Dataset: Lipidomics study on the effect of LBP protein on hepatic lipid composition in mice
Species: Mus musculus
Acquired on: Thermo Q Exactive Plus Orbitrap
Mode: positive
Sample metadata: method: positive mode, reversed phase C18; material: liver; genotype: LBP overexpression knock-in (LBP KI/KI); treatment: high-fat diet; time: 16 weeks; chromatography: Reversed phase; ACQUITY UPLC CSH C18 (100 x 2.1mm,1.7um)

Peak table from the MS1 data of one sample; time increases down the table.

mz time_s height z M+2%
866.625 522 3.7e5 - -
301.541 524 2.0e6 - -
928.593 524 1.5e6 1 -
890.525 524 1.2e6 1 -
422.763 524 1.0e6 - -
965.542 524 6.2e5 - -
867.528 524 5.9e5 - -
1262.321 524 5.2e5 - -
207.141 524 4.4e5 - -
217.108 524 4.1e5 - -
781.559 524 3.9e5 - -
886.513 525 8.2e5 - -
958.512 525 7.4e5 - -
740.526 525 6.8e5 - -
283.191 525 4.8e5 - -
902.019 525 4.5e5 - -
628.554 525 4.0e5 - -
280.236 525 3.0e5 - -
912.521 526 4.0e5 - -
770.573 528 1.1e6 - -
916.541 528 3.6e5 - -
922.558 529 2.2e6 1 -
870.544 529 1.8e6 1 -
208.144 529 1.1e6 - -
208.150 529 6.9e5 - -
208.394 529 5.7e5 - -
257.176 529 1.7e5 - -
299.223 529 1.6e5 - -
391.779 529 1.6e5 - -
793.551 531 1.5e6 - -
741.532 531 1.4e6 1 20
876.802 531 8.1e5 1 -
852.804 531 5.4e5 1 -
758.568 531 3.6e5 - -
208.401 531 3.6e5 - -
823.528 531 3.4e5 - -
902.819 531 2.9e5 - -
309.207 531 2.7e5 - -
824.774 531 2.7e5 1 -
904.835 531 2.2e5 - -
253.217 531 2.1e5 - -
213.113 531 2.0e5 - -
663.456 531 1.6e5 - -
390.323 531 1.2e5 - -
728.523 532 6.1e5 1 -
874.789 532 4.8e5 1 -
787.531 532 4.2e5 1 -
803.502 532 3.2e5 - -
861.534 532 3.1e5 - -
776.582 532 2.6e5 - -
263.238 532 2.4e5 - -
356.353 532 1.9e5 - -
284.296 532 1.6e5 - -
881.838 532 1.6e5 - -
629.555 532 1.4e5 - -
271.191 532 1.4e5 - -
362.291 532 1.4e5 - -
312.254 532 1.3e5 - -
516.428 532 1.3e5 - -
228.197 532 1.3e5 - -
460.365 532 1.1e5 - -
752.526 533 6.5e5 - -
271.228 533 3.4e5 - -
354.338 533 2.8e5 - -
812.547 533 2.8e5 - -
685.207 533 2.8e5 - -
245.139 533 2.6e5 - -
209.133 533 2.5e5 - -
488.397 533 2.3e5 - -
255.233 533 1.5e5 - -
341.233 533 1.5e5 - -
255.160 533 1.3e5 - -
255.196 533 9.8e4 - -
858.529 534 2.6e6 1 16
792.557 534 1.3e6 - -
880.512 534 1.1e6 1 -
274.275 534 3.3e5 - -
874.496 534 3.3e5 - -
896.477 534 2.2e5 - -
526.434 534 1.6e5 - -
209.139 534 1.5e5 - -
228.106 534 1.3e5 - -
474.381 534 1.3e5 - -
502.376 534 1.1e5 - -
288.923 536 5.9e5 - -
714.510 536 3.8e5 - -
226.952 536 3.8e5 - -
902.493 536 3.5e5 - -
220.935 536 2.4e5 - -
304.895 536 1.7e5 - -
577.521 537 6.5e5 - -
279.094 537 3.7e5 - -
279.160 537 2.0e5 - -
468.392 537 1.5e5 - -
570.460 537 1.3e5 - -
323.223 537 1.0e5 - -
755.542 539 2.2e6 - -
519.141 539 7.6e5 - -
503.110 539 4.6e5 - -
521.142 539 4.4e5 - -
